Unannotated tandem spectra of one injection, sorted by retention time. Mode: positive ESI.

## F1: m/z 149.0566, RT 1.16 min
mz:88.9569 int:7
mz:96.9995 int:6
mz:102.9696 int:6
mz:105.0340 int:7
mz:114.9492 int:5
mz:130.0538 int:11
mz:132.0167 int:7
mz:137.0087 int:12
mz:137.0406 int:8
mz:146.0494 int:8
mz:149.0598 int:100

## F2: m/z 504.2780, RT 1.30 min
mz:85.0207 int:4
mz:126.0495 int:3
mz:151.1209 int:4
mz:188.0722 int:4
mz:195.1120 int:10
mz:213.1181 int:14
mz:214.1215 int:6
mz:305.0662 int:3
mz:310.1769 int:23
mz:343.8700 int:4
mz:385.7834 int:3
mz:392.9779 int:3
mz:407.2219 int:6
mz:415.2284 int:3
mz:434.2716 int:4
mz:443.4728 int:5
mz:453.4334 int:3
mz:462.5331 int:3
mz:465.2935 int:3
mz:471.3783 int:4
mz:482.9500 int:4
mz:504.2812 int:100

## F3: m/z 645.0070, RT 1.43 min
mz:348.1780 int:67
mz:361.7525 int:81
mz:407.8103 int:58
mz:408.1287 int:79
mz:454.4994 int:60
mz:468.5197 int:60
mz:478.3166 int:84
mz:492.5160 int:58
mz:500.8114 int:63
mz:502.0446 int:84
mz:519.3895 int:67
mz:528.8098 int:60
mz:533.7112 int:100
mz:542.7754 int:88
mz:552.5535 int:74
mz:556.9990 int:56
mz:557.4158 int:74
mz:566.0784 int:91
mz:570.5538 int:70
mz:571.3464 int:58
mz:580.5406 int:53
mz:638.2775 int:77

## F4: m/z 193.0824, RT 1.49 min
mz:85.0282 int:52
mz:135.0440 int:86
mz:136.0448 int:52
mz:139.0337 int:34
mz:160.9756 int:45
mz:170.9736 int:100
mz:174.0898 int:33
mz:193.0823 int:67

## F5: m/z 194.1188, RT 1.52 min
mz:89.0619 int:10
mz:95.0852 int:10
mz:115.0403 int:11
mz:126.0555 int:6
mz:135.0407 int:45
mz:140.0174 int:6
mz:152.9741 int:8
mz:152.9940 int:7
mz:155.0469 int:10
mz:170.9725 int:6
mz:188.9729 int:7
mz:194.1151 int:100

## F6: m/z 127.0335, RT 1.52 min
mz:77.0320 int:11
mz:82.0647 int:16
mz:83.0503 int:15
mz:84.9595 int:100
mz:90.9016 int:8
mz:102.9691 int:23

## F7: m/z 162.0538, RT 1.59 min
mz:84.9855 int:10
mz:85.0265 int:9
mz:99.0463 int:7
mz:108.9593 int:9
mz:112.0182 int:12
mz:116.0466 int:12
mz:117.0248 int:11
mz:118.0270 int:9
mz:119.0167 int:10
mz:134.0632 int:15
mz:143.0345 int:11
mz:144.0419 int:14
mz:158.9985 int:6
mz:162.0539 int:100

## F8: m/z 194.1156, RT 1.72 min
mz:94.0626 int:8
mz:118.9551 int:7
mz:122.9834 int:8
mz:135.0443 int:30
mz:147.9590 int:7
mz:149.1320 int:6
mz:177.0745 int:5
mz:177.0875 int:7
mz:183.0392 int:10
mz:188.9745 int:5
mz:194.1165 int:100

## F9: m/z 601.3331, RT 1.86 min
mz:126.0550 int:28
mz:129.0628 int:7
mz:195.1183 int:13
mz:213.1226 int:21
mz:214.1274 int:10
mz:281.2549 int:6
mz:310.1742 int:36
mz:316.9237 int:9
mz:325.1611 int:8
mz:334.9228 int:6
mz:367.8835 int:10
mz:395.3724 int:10
mz:403.9673 int:9
mz:407.2302 int:44
mz:408.2286 int:14
mz:443.1952 int:8
mz:477.5703 int:7
mz:504.2720 int:9
mz:512.9689 int:6
mz:530.8510 int:8
mz:570.7108 int:7
mz:601.3387 int:100

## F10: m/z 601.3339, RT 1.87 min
mz:75.0420 int:4
mz:195.1149 int:11
mz:213.1246 int:21
mz:274.8823 int:4
mz:279.0371 int:4
mz:293.1664 int:5
mz:294.9030 int:3
mz:303.0325 int:4
mz:310.1734 int:19
mz:407.2292 int:32
mz:408.2264 int:7
mz:410.2333 int:3
mz:444.9799 int:4
mz:459.1872 int:6
mz:488.9747 int:4
mz:504.2744 int:6
mz:505.2943 int:5
mz:506.4112 int:3
mz:516.6987 int:5
mz:525.6406 int:3
mz:559.9496 int:4
mz:601.3328 int:100

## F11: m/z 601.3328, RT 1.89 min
mz:126.0530 int:15
mz:145.0471 int:8
mz:186.0910 int:8
mz:195.1116 int:27
mz:213.1232 int:44
mz:292.0295 int:10
mz:310.1790 int:36
mz:311.1786 int:12
mz:337.2002 int:10
mz:349.1747 int:8
mz:384.0642 int:9
mz:407.2272 int:49
mz:408.2364 int:17
mz:457.4400 int:8
mz:478.1399 int:11
mz:480.5791 int:7
mz:498.4596 int:8
mz:504.3003 int:9
mz:538.1177 int:7
mz:541.1492 int:10
mz:555.2547 int:7
mz:601.3395 int:100

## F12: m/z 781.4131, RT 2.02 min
mz:142.1052 int:9
mz:152.0576 int:10
mz:175.9534 int:11
mz:187.1065 int:53
mz:199.1106 int:15
mz:292.1030 int:12
mz:355.1984 int:28
mz:366.1496 int:10
mz:367.2007 int:12
mz:395.2065 int:13
mz:413.4260 int:9
mz:418.9876 int:9
mz:476.2277 int:10
mz:521.7766 int:9
mz:535.2823 int:10
mz:537.5162 int:10
mz:595.3176 int:11
mz:631.3892 int:10
mz:694.5395 int:10
mz:704.5074 int:10
mz:745.1138 int:13
mz:781.4123 int:100

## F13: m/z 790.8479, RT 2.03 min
mz:138.0569 int:42
mz:144.0642 int:15
mz:168.0374 int:10
mz:168.0642 int:52
mz:169.1343 int:11
mz:186.0749 int:15
mz:204.0835 int:100
mz:205.0912 int:11
mz:212.9297 int:10
mz:233.1200 int:11
mz:280.1650 int:10
mz:341.1826 int:23
mz:366.1393 int:77
mz:367.1494 int:15
mz:427.2182 int:16
mz:461.2472 int:12
mz:466.0010 int:9
mz:512.2006 int:12
mz:636.6727 int:10
mz:675.3289 int:10
mz:704.3622 int:24
mz:705.3683 int:13

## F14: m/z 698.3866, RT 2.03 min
mz:97.0272 int:7
mz:126.0544 int:23
mz:177.0626 int:10
mz:195.1094 int:17
mz:213.1243 int:30
mz:292.1703 int:16
mz:310.1434 int:9
mz:310.1757 int:18
mz:311.1773 int:12
mz:390.2620 int:9
mz:407.2273 int:62
mz:408.2348 int:24
mz:504.2822 int:60
mz:505.2854 int:9
mz:521.9227 int:7
mz:526.9712 int:7
mz:575.3467 int:7
mz:587.2053 int:8
mz:606.9037 int:8
mz:622.0201 int:9
mz:650.2620 int:8
mz:698.3889 int:100

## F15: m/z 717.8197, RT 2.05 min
mz:91.0452 int:7
mz:126.0524 int:11
mz:136.0745 int:23
mz:138.0531 int:81
mz:139.0590 int:14
mz:144.0639 int:15
mz:168.0638 int:42
mz:186.0760 int:40
mz:197.1307 int:20
mz:204.0863 int:54
mz:280.1659 int:10
mz:298.1702 int:9
mz:360.2001 int:8
mz:366.1395 int:100
mz:367.1450 int:27
mz:426.2408 int:13
mz:482.2088 int:8
mz:504.2852 int:7
mz:589.2927 int:12
mz:590.2984 int:11
mz:704.3647 int:17
mz:705.3746 int:16

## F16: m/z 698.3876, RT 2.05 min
mz:167.1183 int:14
mz:195.1101 int:24
mz:204.0847 int:7
mz:213.1234 int:27
mz:298.1000 int:6
mz:310.1779 int:24
mz:384.9649 int:6
mz:399.2463 int:9
mz:407.2251 int:29
mz:408.2312 int:7
mz:504.2856 int:30
mz:505.2888 int:14
mz:506.2764 int:6
mz:566.2028 int:7
mz:581.0236 int:6
mz:581.2236 int:7
mz:582.8930 int:6
mz:592.8336 int:6
mz:601.3271 int:7
mz:671.5683 int:6
mz:695.3661 int:8
mz:698.3862 int:100

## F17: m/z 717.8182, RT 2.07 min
mz:126.0543 int:28
mz:138.0536 int:53
mz:140.0672 int:9
mz:144.0665 int:19
mz:168.0667 int:61
mz:186.0755 int:18
mz:204.0594 int:9
mz:204.0880 int:28
mz:213.1216 int:9
mz:261.1313 int:10
mz:366.1375 int:100
mz:367.1431 int:17
mz:401.2714 int:12
mz:426.2127 int:13
mz:443.2514 int:12
mz:503.6618 int:9
mz:589.2828 int:26
mz:615.5010 int:10
mz:618.7839 int:11
mz:642.4621 int:10
mz:704.3589 int:12
mz:705.3806 int:19

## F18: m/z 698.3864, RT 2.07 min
mz:126.0544 int:33
mz:167.1188 int:15
mz:195.1161 int:22
mz:213.1243 int:57
mz:310.1727 int:25
mz:311.1786 int:10
mz:391.4307 int:9
mz:407.2314 int:47
mz:408.2287 int:10
mz:452.9875 int:13
mz:472.1280 int:10
mz:476.1434 int:10
mz:498.9568 int:10
mz:504.2245 int:10
mz:504.2843 int:65
mz:504.6682 int:9
mz:552.6385 int:10
mz:601.3272 int:17
mz:626.7542 int:9
mz:678.2509 int:9
mz:695.6190 int:9
mz:698.3926 int:100

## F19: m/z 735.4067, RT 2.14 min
mz:141.1026 int:14
mz:170.1001 int:10
mz:195.1193 int:11
mz:199.1094 int:8
mz:254.8719 int:9
mz:274.1425 int:24
mz:280.9622 int:9
mz:282.1473 int:10
mz:295.1855 int:10
mz:337.2004 int:13
mz:371.1913 int:100
mz:372.2022 int:34
mz:375.9332 int:10
mz:403.0845 int:10
mz:462.8596 int:8
mz:466.8377 int:9
mz:496.0157 int:10
mz:503.6707 int:9
mz:532.1434 int:9
mz:606.2112 int:11
mz:620.5498 int:10
mz:664.3679 int:11

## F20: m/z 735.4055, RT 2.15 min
mz:139.0363 int:5
mz:141.1026 int:10
mz:169.0964 int:20
mz:177.0928 int:6
mz:266.1493 int:15
mz:274.1407 int:12
mz:337.2182 int:4
mz:351.1445 int:4
mz:365.2203 int:20
mz:371.1924 int:60
mz:372.1981 int:11
mz:373.1986 int:7
mz:376.1594 int:4
mz:421.1773 int:4
mz:460.2390 int:4
mz:570.4173 int:6
mz:583.6636 int:5
mz:597.8928 int:4
mz:612.2233 int:4
mz:665.3773 int:5
mz:667.0876 int:4
mz:735.4069 int:100

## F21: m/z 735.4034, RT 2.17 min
mz:141.1052 int:6
mz:169.0990 int:13
mz:169.1354 int:5
mz:171.1120 int:4
mz:195.1157 int:4
mz:199.1103 int:8
mz:204.0825 int:5
mz:266.1533 int:14
mz:274.0957 int:6
mz:274.1369 int:8
mz:292.1073 int:4
mz:337.2224 int:5
mz:338.1187 int:3
mz:365.2176 int:8
mz:371.1950 int:52
mz:372.1934 int:22
mz:382.0303 int:5
mz:519.6036 int:3
mz:567.3044 int:4
mz:643.4238 int:4
mz:664.3380 int:3
mz:735.4026 int:100

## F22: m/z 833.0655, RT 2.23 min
mz:204.0870 int:1
mz:271.0284 int:1
mz:293.0139 int:100
mz:294.0162 int:12
mz:295.0088 int:8
mz:296.0128 int:2
mz:311.0282 int:5
mz:563.0389 int:15
mz:564.0406 int:5
mz:565.0359 int:2

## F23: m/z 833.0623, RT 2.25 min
mz:129.0469 int:3
mz:213.1215 int:3
mz:271.0324 int:3
mz:293.0151 int:100
mz:294.0152 int:10
mz:295.0056 int:10
mz:311.0252 int:8
mz:429.8074 int:3
mz:453.1727 int:3
mz:459.1004 int:3
mz:521.1468 int:2
mz:550.2424 int:3
mz:563.0380 int:18
mz:563.0891 int:3
mz:564.0467 int:3
mz:565.0239 int:3
mz:565.0804 int:3
mz:624.5157 int:2
mz:663.1041 int:3
mz:735.9906 int:3
mz:771.2725 int:2
mz:806.0381 int:3

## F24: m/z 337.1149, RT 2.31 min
mz:120.9598 int:39
mz:146.0753 int:32
mz:154.9131 int:25
mz:182.9969 int:27
mz:193.0677 int:42
mz:219.1127 int:100
mz:222.0039 int:23
mz:239.0500 int:40
mz:253.0508 int:29
mz:254.1559 int:20
mz:264.0142 int:30
mz:281.2035 int:30
mz:295.1883 int:29
mz:298.0760 int:34
mz:311.8960 int:30
mz:311.9502 int:28
mz:312.8824 int:43
mz:315.1684 int:23
mz:319.1802 int:38
mz:326.7962 int:29
mz:331.1487 int:33
mz:331.2147 int:34

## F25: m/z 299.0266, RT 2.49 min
mz:97.0321 int:13
mz:116.0252 int:16
mz:120.0399 int:8
mz:136.0397 int:31
mz:137.0342 int:11
mz:138.0534 int:13
mz:143.1035 int:10
mz:147.1148 int:8
mz:148.0493 int:39
mz:149.0064 int:10
mz:180.0942 int:8
mz:184.0062 int:92
mz:195.1128 int:13
mz:207.8892 int:9
mz:231.0182 int:11
mz:231.0545 int:9
mz:236.9688 int:10
mz:238.2338 int:11
mz:245.2578 int:11
mz:267.9541 int:8
mz:278.0556 int:10
mz:299.0231 int:100

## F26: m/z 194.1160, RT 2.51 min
mz:103.0392 int:6
mz:117.9367 int:8
mz:122.0335 int:11
mz:126.0123 int:8
mz:131.0251 int:8
mz:134.0162 int:5
mz:135.0433 int:9
mz:136.0484 int:8
mz:138.0502 int:6
mz:163.0876 int:11
mz:172.9507 int:5
mz:178.0349 int:8
mz:180.9618 int:6
mz:182.0713 int:7
mz:194.1193 int:100

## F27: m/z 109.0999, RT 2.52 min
mz:77.9980 int:7
mz:87.0038 int:33
mz:94.0777 int:6
mz:96.0133 int:14
mz:109.1002 int:100

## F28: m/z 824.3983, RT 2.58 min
mz:138.0539 int:56
mz:139.0602 int:15
mz:168.0641 int:43
mz:171.1152 int:14
mz:186.0759 int:31
mz:204.0867 int:100
mz:228.1347 int:13
mz:274.0929 int:15
mz:294.1885 int:27
mz:312.1968 int:15
mz:331.1818 int:13
mz:366.0897 int:14
mz:366.1410 int:66
mz:367.1573 int:14
mz:426.2310 int:21
mz:512.1912 int:22
mz:545.2977 int:54
mz:546.3081 int:30
mz:569.2192 int:16
mz:743.8708 int:13
mz:771.4666 int:30
mz:773.4745 int:12

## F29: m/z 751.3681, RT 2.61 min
mz:138.0547 int:68
mz:144.0651 int:12
mz:168.0641 int:46
mz:169.0708 int:10
mz:171.1134 int:10
mz:186.0760 int:17
mz:199.1086 int:30
mz:204.0867 int:69
mz:215.1604 int:6
mz:366.1370 int:100
mz:367.1484 int:9
mz:368.1513 int:10
mz:402.8841 int:6
mz:449.4577 int:6
mz:545.2820 int:26
mz:546.2965 int:18
mz:589.3273 int:8
mz:653.0115 int:6
mz:670.8380 int:7
mz:716.7550 int:6
mz:748.3484 int:6
mz:751.3657 int:9

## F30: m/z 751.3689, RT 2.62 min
mz:126.0558 int:5
mz:138.0540 int:44
mz:139.0593 int:9
mz:144.0643 int:5
mz:168.0647 int:38
mz:171.1120 int:18
mz:186.0744 int:18
mz:199.1098 int:11
mz:204.0849 int:45
mz:294.1804 int:4
mz:296.1220 int:4
mz:366.1400 int:100
mz:367.1426 int:14
mz:368.1399 int:4
mz:545.2916 int:22
mz:546.2978 int:11
mz:548.2986 int:3
mz:589.3239 int:8
mz:609.4898 int:3
mz:670.3503 int:5
mz:670.8446 int:7
mz:751.3709 int:5

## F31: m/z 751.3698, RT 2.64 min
mz:126.0550 int:17
mz:138.0545 int:41
mz:139.0537 int:5
mz:168.0631 int:31
mz:186.0741 int:13
mz:187.1521 int:4
mz:204.0856 int:49
mz:205.0854 int:5
mz:294.1790 int:7
mz:303.1638 int:4
mz:307.1433 int:5
mz:347.2036 int:8
mz:366.0923 int:5
mz:366.1396 int:100
mz:367.1420 int:21
mz:368.1501 int:7
mz:521.3450 int:5
mz:545.2948 int:32
mz:670.3354 int:6
mz:670.8386 int:5
mz:731.2853 int:11
mz:751.3694 int:7

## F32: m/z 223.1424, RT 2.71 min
mz:84.8968 int:5
mz:99.0463 int:5
mz:107.0523 int:6
mz:114.0909 int:8
mz:136.0697 int:6
mz:136.1096 int:18
mz:140.0688 int:6
mz:149.0706 int:6
mz:152.0220 int:7
mz:153.1357 int:10
mz:154.1169 int:6
mz:157.0092 int:8
mz:160.0342 int:5
mz:164.1045 int:4
mz:180.0319 int:5
mz:180.9548 int:17
mz:182.9055 int:7
mz:195.1497 int:100
mz:196.1500 int:10
mz:203.9976 int:7
mz:207.1369 int:4
mz:219.0150 int:5

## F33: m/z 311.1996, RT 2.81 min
mz:77.0632 int:10
mz:86.0982 int:9
mz:135.1131 int:13
mz:152.0706 int:8
mz:154.0451 int:10
mz:164.0727 int:11
mz:194.1169 int:100
mz:195.1178 int:16
mz:196.1256 int:9
mz:200.9872 int:10
mz:204.9283 int:10
mz:215.9515 int:9
mz:223.8701 int:10
mz:244.0537 int:11
mz:249.9203 int:12
mz:265.2206 int:8
mz:267.0391 int:10
mz:275.9829 int:9
mz:282.1845 int:10
mz:293.1709 int:11
mz:295.0937 int:10
mz:307.9517 int:8

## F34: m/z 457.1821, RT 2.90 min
mz:86.0995 int:11
mz:140.0373 int:8
mz:159.0937 int:7
mz:164.0678 int:17
mz:171.1424 int:12
mz:173.1298 int:8
mz:199.1516 int:8
mz:270.9801 int:10
mz:272.0772 int:9
mz:314.0839 int:14
mz:330.2916 int:13
mz:332.0992 int:100
mz:333.0988 int:18
mz:340.2388 int:10
mz:345.3992 int:10
mz:355.2284 int:9
mz:371.3607 int:10
mz:381.1802 int:10
mz:420.8929 int:8
mz:434.7566 int:8
mz:440.1057 int:13
mz:457.1868 int:20

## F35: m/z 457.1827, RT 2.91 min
mz:124.0724 int:8
mz:164.0697 int:9
mz:271.2318 int:8
mz:276.9904 int:7
mz:281.0200 int:8
mz:294.1729 int:7
mz:314.0597 int:9
mz:314.0889 int:11
mz:327.0890 int:8
mz:332.0453 int:7
mz:332.0969 int:100
mz:333.1060 int:18
mz:347.2553 int:8
mz:358.9747 int:7
mz:359.2098 int:9
mz:375.9966 int:7
mz:402.0380 int:8
mz:406.9997 int:8
mz:436.0173 int:7
mz:438.6946 int:9
mz:453.2788 int:9
mz:457.1824 int:28

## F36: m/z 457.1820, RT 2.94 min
mz:136.0804 int:8
mz:150.0125 int:11
mz:159.1022 int:9
mz:164.0727 int:37
mz:186.0747 int:9
mz:229.0696 int:20
mz:297.0680 int:10
mz:300.1304 int:10
mz:311.1500 int:12
mz:314.0892 int:12
mz:326.9920 int:10
mz:330.1895 int:11
mz:332.0981 int:100
mz:333.0975 int:17
mz:349.2148 int:11
mz:356.9618 int:10
mz:359.0503 int:9
mz:414.2793 int:11
mz:425.1844 int:11
mz:427.0618 int:9
mz:432.9493 int:9
mz:455.1720 int:10

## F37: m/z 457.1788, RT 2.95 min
mz:130.0629 int:11
mz:131.0017 int:10
mz:136.0765 int:24
mz:155.0827 int:11
mz:164.9857 int:10
mz:166.0310 int:10
mz:201.0830 int:14
mz:233.1405 int:11
mz:255.1064 int:12
mz:271.0947 int:19
mz:272.0796 int:14
mz:286.0962 int:11
mz:299.6745 int:10
mz:302.0053 int:10
mz:303.1951 int:10
mz:332.0996 int:100
mz:333.0999 int:40
mz:363.0445 int:13
mz:369.0532 int:14
mz:413.0521 int:10
mz:423.8541 int:13
mz:455.2413 int:12

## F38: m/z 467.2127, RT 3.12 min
mz:162.9794 int:62
mz:206.0138 int:65
mz:226.0632 int:70
mz:260.8502 int:65
mz:307.1068 int:67
mz:328.0969 int:75
mz:331.1304 int:65
mz:345.9489 int:100
mz:347.1358 int:72
mz:384.4519 int:70
mz:393.9045 int:70
mz:394.0760 int:90
mz:409.4885 int:88
mz:427.2260 int:78
mz:429.4433 int:72
mz:434.9498 int:88
mz:441.6600 int:65
mz:444.1492 int:75
mz:445.1029 int:72
mz:449.1639 int:98
mz:462.7003 int:88
mz:462.9570 int:67

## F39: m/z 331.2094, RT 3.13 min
mz:138.0591 int:5
mz:149.0618 int:13
mz:151.0711 int:5
mz:151.1138 int:4
mz:153.0906 int:5
mz:160.1405 int:5
mz:162.1138 int:6
mz:186.0990 int:4
mz:191.0794 int:4
mz:217.0126 int:4
mz:220.0217 int:5
mz:222.0865 int:4
mz:240.9485 int:5
mz:245.0904 int:5
mz:247.0855 int:8
mz:252.0140 int:4
mz:290.9208 int:4
mz:292.9203 int:5
mz:301.1030 int:7
mz:319.0001 int:4
mz:329.1961 int:22
mz:331.2068 int:100

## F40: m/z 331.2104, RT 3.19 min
mz:105.0325 int:6
mz:149.0585 int:9
mz:158.0579 int:6
mz:162.0852 int:8
mz:167.0876 int:6
mz:183.0622 int:6
mz:186.0888 int:6
mz:200.0640 int:10
mz:210.0939 int:11
mz:211.0685 int:7
mz:216.1096 int:11
mz:219.0371 int:6
mz:221.2270 int:6
mz:256.1281 int:6
mz:283.9620 int:6
mz:301.0913 int:7
mz:301.1209 int:17
mz:302.1207 int:6
mz:310.9224 int:6
mz:316.1670 int:6
mz:329.1977 int:13
mz:331.2086 int:100

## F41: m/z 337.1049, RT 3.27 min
mz:86.0970 int:3
mz:110.0705 int:5
mz:194.1804 int:4
mz:207.9489 int:3
mz:213.0057 int:3
mz:223.0758 int:3
mz:225.0675 int:4
mz:237.1431 int:4
mz:244.1169 int:4
mz:257.1259 int:8
mz:258.1335 int:6
mz:258.9720 int:4
mz:273.0608 int:3
mz:285.1283 int:4
mz:303.1347 int:17
mz:304.1396 int:3
mz:311.1695 int:4
mz:313.2105 int:5
mz:315.1023 int:3
mz:332.1454 int:3
mz:335.1821 int:4
mz:337.1055 int:100

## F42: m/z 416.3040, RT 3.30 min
mz:85.0299 int:16
mz:86.0967 int:9
mz:95.0832 int:8
mz:125.0935 int:8
mz:129.1014 int:8
mz:151.0391 int:11
mz:153.0387 int:9
mz:172.1251 int:11
mz:172.9435 int:8
mz:193.0668 int:9
mz:213.1133 int:9
mz:221.0943 int:8
mz:283.9563 int:9
mz:313.1322 int:12
mz:346.0872 int:8
mz:349.4076 int:10
mz:387.1450 int:8
mz:388.1878 int:8
mz:399.0732 int:9
mz:407.5010 int:9
mz:413.3113 int:11
mz:416.3005 int:100

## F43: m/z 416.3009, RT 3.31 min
mz:99.9881 int:7
mz:102.0549 int:8
mz:124.0159 int:7
mz:143.1049 int:7
mz:149.0089 int:10
mz:185.1295 int:9
mz:192.0977 int:7
mz:197.0962 int:7
mz:209.1788 int:9
mz:230.0905 int:8
mz:236.0716 int:10
mz:237.1796 int:8
mz:271.0639 int:7
mz:281.0256 int:8
mz:288.0664 int:7
mz:306.9921 int:13
mz:333.0121 int:11
mz:351.9663 int:7
mz:354.8556 int:7
mz:366.1311 int:11
mz:388.6848 int:9
mz:416.3039 int:100

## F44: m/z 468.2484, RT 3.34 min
mz:99.0819 int:10
mz:110.0687 int:9
mz:180.1024 int:10
mz:187.1222 int:12
mz:196.7869 int:10
mz:212.1319 int:12
mz:215.1589 int:13
mz:225.1311 int:13
mz:229.1187 int:10
mz:258.9688 int:10
mz:270.1355 int:12
mz:282.0329 int:12
mz:285.1588 int:56
mz:334.1239 int:11
mz:342.1371 int:12
mz:343.1712 int:12
mz:344.1740 int:29
mz:345.1761 int:37
mz:406.3456 int:10
mz:410.0226 int:11
mz:466.2394 int:13
mz:468.2519 int:100

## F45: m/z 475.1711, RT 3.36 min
mz:87.1209 int:2
mz:120.0825 int:2
mz:171.0849 int:2
mz:180.0991 int:3
mz:198.1146 int:2
mz:211.1187 int:3
mz:212.1263 int:2
mz:223.0907 int:2
mz:224.0941 int:3
mz:238.1093 int:2
mz:239.1239 int:2
mz:240.1215 int:3
mz:254.0634 int:2
mz:256.1073 int:2
mz:271.1455 int:5
mz:284.1105 int:3
mz:299.0957 int:4
mz:299.1389 int:100
mz:300.1014 int:3
mz:300.1412 int:16
mz:312.0798 int:2
mz:475.1694 int:31

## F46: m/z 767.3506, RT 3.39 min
mz:340.8617 int:8
mz:343.1694 int:35
mz:387.3464 int:9
mz:428.1331 int:9
mz:429.1815 int:8
mz:457.0399 int:10
mz:460.1830 int:8
mz:501.1854 int:10
mz:519.1964 int:87
mz:520.2086 int:16
mz:536.0265 int:8
mz:538.6271 int:8
mz:546.0726 int:13
mz:555.2504 int:8
mz:588.7244 int:9
mz:628.5019 int:10
mz:630.9102 int:8
mz:645.9681 int:9
mz:651.5582 int:9
mz:678.1890 int:9
mz:765.3364 int:19
mz:767.3553 int:100

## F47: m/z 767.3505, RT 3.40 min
mz:188.0721 int:6
mz:252.1553 int:6
mz:268.0626 int:6
mz:269.1353 int:9
mz:312.0879 int:7
mz:343.1656 int:14
mz:344.1665 int:7
mz:410.9462 int:6
mz:443.1833 int:8
mz:470.5149 int:6
mz:474.0522 int:6
mz:494.7408 int:7
mz:519.2007 int:100
mz:520.1993 int:35
mz:529.0231 int:6
mz:568.0078 int:6
mz:635.0704 int:6
mz:639.1586 int:6
mz:643.2638 int:8
mz:693.7633 int:6
mz:765.3361 int:8
mz:767.3507 int:69

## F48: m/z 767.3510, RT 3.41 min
mz:164.0725 int:19
mz:343.1268 int:11
mz:343.1654 int:46
mz:344.1742 int:15
mz:349.0677 int:12
mz:385.1813 int:7
mz:406.9824 int:6
mz:519.1951 int:100
mz:519.2626 int:7
mz:520.2039 int:36
mz:544.8522 int:7
mz:556.5690 int:6
mz:566.1375 int:7
mz:591.1714 int:7
mz:591.3217 int:15
mz:596.9589 int:8
mz:638.6097 int:8
mz:642.2651 int:6
mz:669.7658 int:7
mz:728.9000 int:7
mz:765.3313 int:8
mz:767.3498 int:71

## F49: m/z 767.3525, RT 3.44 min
mz:169.1335 int:6
mz:301.1577 int:10
mz:343.1654 int:73
mz:344.1686 int:33
mz:345.1753 int:5
mz:385.1770 int:11
mz:466.2365 int:6
mz:498.3434 int:6
mz:519.1325 int:15
mz:519.1984 int:53
mz:520.1954 int:9
mz:521.1809 int:8
mz:545.0621 int:8
mz:569.1813 int:6
mz:569.6820 int:7
mz:589.2978 int:9
mz:591.3209 int:24
mz:592.3265 int:12
mz:627.6102 int:7
mz:640.2570 int:6
mz:765.3287 int:11
mz:767.3506 int:100

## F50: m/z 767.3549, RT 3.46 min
mz:182.0812 int:4
mz:211.1254 int:4
mz:325.1552 int:5
mz:335.1680 int:4
mz:343.1652 int:100
mz:344.1673 int:9
mz:358.0207 int:4
mz:415.1607 int:4
mz:452.1573 int:4
mz:466.2462 int:6
mz:467.2495 int:5
mz:519.1962 int:51
mz:520.2043 int:13
mz:521.2173 int:6
mz:591.3118 int:10
mz:593.3155 int:8
mz:630.7361 int:4
mz:642.2647 int:5
mz:660.5040 int:4
mz:679.2714 int:4
mz:765.3384 int:22
mz:767.3484 int:74

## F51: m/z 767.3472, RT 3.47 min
mz:180.1075 int:7
mz:283.1407 int:14
mz:285.9832 int:8
mz:303.7138 int:11
mz:343.1656 int:100
mz:344.1653 int:37
mz:345.1723 int:8
mz:466.2209 int:8
mz:468.2434 int:9
mz:518.4550 int:8
mz:519.1224 int:10
mz:519.1961 int:87
mz:520.2004 int:30
mz:563.3583 int:8
mz:591.2717 int:10
mz:591.3260 int:27
mz:592.1005 int:8
mz:592.3185 int:16
mz:654.4207 int:10
mz:764.3497 int:8
mz:765.3282 int:24
mz:767.3499 int:99

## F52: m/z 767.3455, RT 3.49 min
mz:343.1646 int:100
mz:344.1671 int:24
mz:345.1773 int:7
mz:389.0733 int:7
mz:467.1393 int:8
mz:467.2639 int:7
mz:501.1843 int:10
mz:519.1948 int:57
mz:520.2068 int:14
mz:521.4128 int:9
mz:557.2322 int:7
mz:558.2088 int:8
mz:578.5625 int:8
mz:578.8270 int:8
mz:580.0873 int:10
mz:591.3192 int:28
mz:592.3055 int:10
mz:642.2803 int:9
mz:643.2485 int:7
mz:730.7466 int:7
mz:765.3354 int:13
mz:767.3519 int:100

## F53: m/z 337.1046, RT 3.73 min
mz:120.0819 int:5
mz:122.9747 int:5
mz:126.0928 int:5
mz:137.0460 int:6
mz:137.0967 int:5
mz:172.9594 int:5
mz:196.1428 int:5
mz:199.0318 int:6
mz:213.0339 int:6
mz:240.1314 int:5
mz:248.0895 int:6
mz:251.0261 int:7
mz:265.0388 int:5
mz:267.0956 int:6
mz:273.0521 int:5
mz:302.9940 int:5
mz:307.0027 int:6
mz:312.9018 int:5
mz:318.1434 int:5
mz:320.0712 int:5
mz:335.1919 int:5
mz:337.1042 int:100

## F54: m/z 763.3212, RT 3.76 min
mz:260.1248 int:8
mz:303.1244 int:8
mz:316.1364 int:10
mz:331.1704 int:12
mz:335.0962 int:8
mz:343.1697 int:8
mz:344.1790 int:17
mz:346.1884 int:9
mz:404.1899 int:12
mz:462.1599 int:8
mz:462.2025 int:35
mz:463.2039 int:27
mz:555.2566 int:9
mz:587.2706 int:8
mz:587.3113 int:8
mz:588.2818 int:10
mz:638.2397 int:15
mz:639.2308 int:23
mz:640.2542 int:19
mz:641.2574 int:8
mz:761.2891 int:8
mz:763.3171 int:100

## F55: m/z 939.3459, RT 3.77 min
mz:241.1363 int:6
mz:243.1022 int:7
mz:299.1393 int:100
mz:300.1425 int:21
mz:301.1506 int:9
mz:461.1938 int:22
mz:475.1071 int:5
mz:475.1806 int:27
mz:476.1734 int:7
mz:477.1756 int:12
mz:549.1688 int:6
mz:579.0875 int:5
mz:601.2609 int:23
mz:602.2686 int:14
mz:741.3643 int:5
mz:763.3317 int:8
mz:767.7119 int:9
mz:777.2900 int:13
mz:778.3123 int:10
mz:779.2938 int:6
mz:926.2008 int:6
mz:935.4891 int:8

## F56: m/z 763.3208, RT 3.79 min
mz:199.1352 int:8
mz:331.1643 int:9
mz:332.0055 int:9
mz:343.1591 int:14
mz:344.1714 int:23
mz:347.1982 int:7
mz:390.1780 int:11
mz:462.1708 int:8
mz:462.2079 int:39
mz:463.2144 int:37
mz:464.2152 int:18
mz:465.2110 int:12
mz:520.2220 int:12
mz:587.2829 int:27
mz:588.2903 int:21
mz:596.2495 int:7
mz:638.2337 int:20
mz:639.2460 int:14
mz:640.2393 int:16
mz:741.4022 int:7
mz:761.3127 int:10
mz:763.3209 int:100

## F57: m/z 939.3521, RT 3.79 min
mz:241.1328 int:7
mz:299.1406 int:100
mz:300.1445 int:19
mz:301.1516 int:7
mz:303.1405 int:18
mz:304.1407 int:6
mz:326.9404 int:4
mz:448.0307 int:6
mz:461.1948 int:11
mz:475.1721 int:33
mz:476.1604 int:4
mz:476.2024 int:8
mz:479.1644 int:6
mz:601.2724 int:14
mz:602.2734 int:6
mz:610.4692 int:7
mz:743.3624 int:5
mz:764.3221 int:7
mz:777.3075 int:9
mz:778.3045 int:4
mz:871.7055 int:4
mz:939.3598 int:17

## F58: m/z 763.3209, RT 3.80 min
mz:140.0629 int:9
mz:188.0905 int:7
mz:299.1504 int:7
mz:331.1691 int:8
mz:344.1756 int:24
mz:345.1836 int:9
mz:346.1906 int:8
mz:389.1746 int:8
mz:390.1783 int:10
mz:393.2071 int:8
mz:404.1939 int:7
mz:419.2234 int:18
mz:444.1917 int:7
mz:462.2039 int:59
mz:463.2060 int:40
mz:464.2086 int:16
mz:587.2898 int:38
mz:638.2383 int:16
mz:639.2271 int:14
mz:640.2573 int:17
mz:761.2963 int:17
mz:763.3235 int:100

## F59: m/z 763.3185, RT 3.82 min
mz:299.1383 int:9
mz:317.1606 int:7
mz:331.1636 int:13
mz:344.1752 int:24
mz:390.1877 int:8
mz:403.1849 int:8
mz:404.2013 int:12
mz:419.2215 int:9
mz:462.1978 int:14
mz:463.2118 int:22
mz:464.2282 int:19
mz:465.2227 int:8
mz:587.2891 int:31
mz:588.2874 int:7
mz:595.2537 int:7
mz:638.2402 int:23
mz:639.2402 int:18
mz:641.2458 int:8
mz:643.2478 int:8
mz:755.0770 int:7
mz:761.2942 int:8
mz:763.3195 int:100

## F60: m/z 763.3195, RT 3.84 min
mz:253.1485 int:4
mz:270.1583 int:4
mz:331.1765 int:5
mz:344.1761 int:12
mz:346.1891 int:10
mz:360.2287 int:7
mz:390.1714 int:7
mz:403.1920 int:7
mz:404.1932 int:12
mz:412.4744 int:4
mz:462.2049 int:17
mz:463.2086 int:21
mz:464.2110 int:10
mz:519.1968 int:5
mz:580.2223 int:4
mz:585.2576 int:5
mz:587.2894 int:25
mz:588.2949 int:5
mz:638.2316 int:9
mz:639.2292 int:14
mz:761.2983 int:6
mz:763.3205 int:100

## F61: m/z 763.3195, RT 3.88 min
mz:140.0661 int:15
mz:299.1382 int:19
mz:331.1718 int:22
mz:344.1760 int:35
mz:346.1931 int:23
mz:355.2663 int:18
mz:387.1978 int:14
mz:391.2788 int:16
mz:403.1900 int:14
mz:404.1933 int:29
mz:419.2211 int:17
mz:462.1449 int:19
mz:462.2060 int:99
mz:463.2065 int:84
mz:464.2216 int:43
mz:587.2862 int:53
mz:588.2911 int:37
mz:595.2610 int:20
mz:638.2350 int:55
mz:639.2457 int:39
mz:761.3215 int:23
mz:763.3140 int:100

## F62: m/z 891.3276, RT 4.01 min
mz:287.1342 int:9
mz:292.8862 int:9
mz:297.1300 int:23
mz:301.0810 int:12
mz:354.6725 int:12
mz:381.3237 int:9
mz:447.7963 int:9
mz:492.1385 int:11
mz:523.0704 int:10
mz:533.2381 int:9
mz:583.2556 int:100
mz:584.2527 int:34
mz:585.2548 int:10
mz:636.7167 int:14
mz:652.9334 int:11
mz:672.5524 int:14
mz:716.3013 int:19
mz:759.2270 int:10
mz:759.2885 int:14
mz:796.5019 int:10
mz:872.8164 int:11
mz:891.3351 int:26

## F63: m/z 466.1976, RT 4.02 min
mz:193.1302 int:9
mz:207.0252 int:8
mz:239.1175 int:13
mz:244.0086 int:9
mz:267.9396 int:10
mz:283.1011 int:8
mz:286.1276 int:8
mz:299.1393 int:11
mz:304.0341 int:9
mz:331.1325 int:14
mz:339.1460 int:13
mz:346.1599 int:9
mz:383.2923 int:9
mz:391.1628 int:10
mz:393.1681 int:8
mz:404.1925 int:9
mz:406.1754 int:21
mz:415.3103 int:9
mz:451.2631 int:9
mz:463.3100 int:10
mz:464.2090 int:11
mz:466.1947 int:100

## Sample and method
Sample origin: Homo sapiens
Acquired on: impact
Run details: time: day 18; material: feces; extract: ethanol-water (9:1); clinical group: healthy; method: C18 reverse phase, ESI positive, Maxis Impact HD
Title: Malawi Legume Study
